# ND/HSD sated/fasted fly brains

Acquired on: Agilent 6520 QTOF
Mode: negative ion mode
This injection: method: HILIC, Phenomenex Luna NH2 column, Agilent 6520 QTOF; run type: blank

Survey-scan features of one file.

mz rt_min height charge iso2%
214.916 10.27 9.2e2 - -
1034.987 10.27 7.7e2 - -
254.906 10.27 7.6e2 - -
261.055 10.29 7.2e2 - -
192.902 10.32 1.2e3 - -
254.902 10.32 1.1e3 - -
138.942 10.42 8.6e2 - -
881.021 10.44 6.6e2 - -
272.880 10.44 5.9e2 - -
228.161 10.46 7.5e2 - -
214.912 10.47 8.0e2 - -
212.914 10.49 6.1e2 - -
285.044 10.51 6.8e2 - -
233.042 10.52 1.2e3 - -
358.878 10.54 5.6e2 - -
176.928 10.57 1.1e3 - -
325.020 10.57 9.9e2 - -
227.200 10.59 7.5e2 - -
958.981 10.62 5.7e2 - -
198.959 10.62 5.5e2 - -
325.019 10.64 1.2e3 - -
352.860 10.66 6.4e2 - -
214.917 10.67 7.5e2 - -
261.057 10.71 9.6e2 - -
212.917 10.74 5.8e2 - -
366.885 10.77 8.4e2 - -
1042.046 10.81 1.0e3 - -
794.009 10.81 6.9e2 - -
1031.982 10.81 6.8e2 - -
143.109 10.82 7.6e2 - -
287.911 10.84 9.6e2 - -
293.893 10.86 6.5e2 - -
256.236 10.86 6.4e2 - -
294.894 10.86 5.9e2 - -
150.940 10.86 5.9e2 - -
283.264 10.87 1.3e3 - -
254.904 10.87 1.1e3 - -
122.968 10.87 1.0e3 - -
339.035 10.87 8.0e2 - -
196.903 10.87 7.2e2 - -
214.919 10.89 9.8e2 - -
192.904 10.89 9.6e2 - -
287.908 10.91 9.1e2 - -
327.013 10.91 5.9e2 - -
193.052 10.94 1.1e3 - -
212.914 10.94 6.8e2 - -
135.971 10.96 7.7e2 - -
198.958 10.96 6.9e2 - -
1034.989 10.96 6.1e2 - -
352.858 10.99 7.7e2 - -
235.181 10.99 6.4e2 - -
254.907 11.01 8.3e2 - -
230.915 11.01 7.2e2 - -
261.055 11.01 7.1e2 - -
706.996 11.01 6.4e2 - -
253.020 11.02 1.0e3 - -
188.938 11.02 8.9e2 - -
293.890 11.02 6.9e2 - -
156.986 11.02 6.5e2 - -
120.038 11.04 1.0e3 - -
115.076 11.04 9.4e2 - -
186.972 11.04 8.2e2 - -
807.990 11.04 7.9e2 - -
209.070 11.04 6.8e2 - -
330.902 11.04 6.7e2 - -
227.199 11.04 6.0e2 - -
177.039 11.06 1.0e3 - -
129.090 11.06 6.0e2 - -
254.902 11.07 7.4e2 - -
121.030 11.09 7.1e2 - -
140.938 11.09 5.9e2 - -
997.008 11.14 6.4e2 - -
261.059 11.16 6.5e2 - -
214.914 11.22 8.7e2 - -
258.921 11.26 1.3e3 - -
984.006 11.29 7.0e2 - -
270.928 11.29 6.3e2 - -
908.055 11.29 5.9e2 - -
325.018 11.34 1.3e3 - -
274.877 11.37 5.8e2 - -
807.994 11.39 6.7e2 - -
119.976 11.42 6.1e2 - -
293.887 11.42 5.6e2 - -
192.952 11.44 6.4e2 - -
997.013 11.44 6.1e2 - -
192.071 11.44 6.0e2 - -
257.042 11.44 5.4e2 - -
235.178 11.46 7.2e2 - -
220.888 11.47 6.6e2 - -
199.171 11.49 6.3e2 - -
261.054 11.49 5.8e2 - -
138.018 11.49 5.5e2 - -
254.906 11.51 1.1e3 - -
120.038 11.51 7.5e2 - -
188.936 11.51 7.0e2 - -
352.861 11.52 6.5e2 - -
143.107 11.54 1.2e3 - -
370.866 11.54 7.3e2 - -
173.076 11.54 6.9e2 - -
254.901 11.56 8.4e2 - -
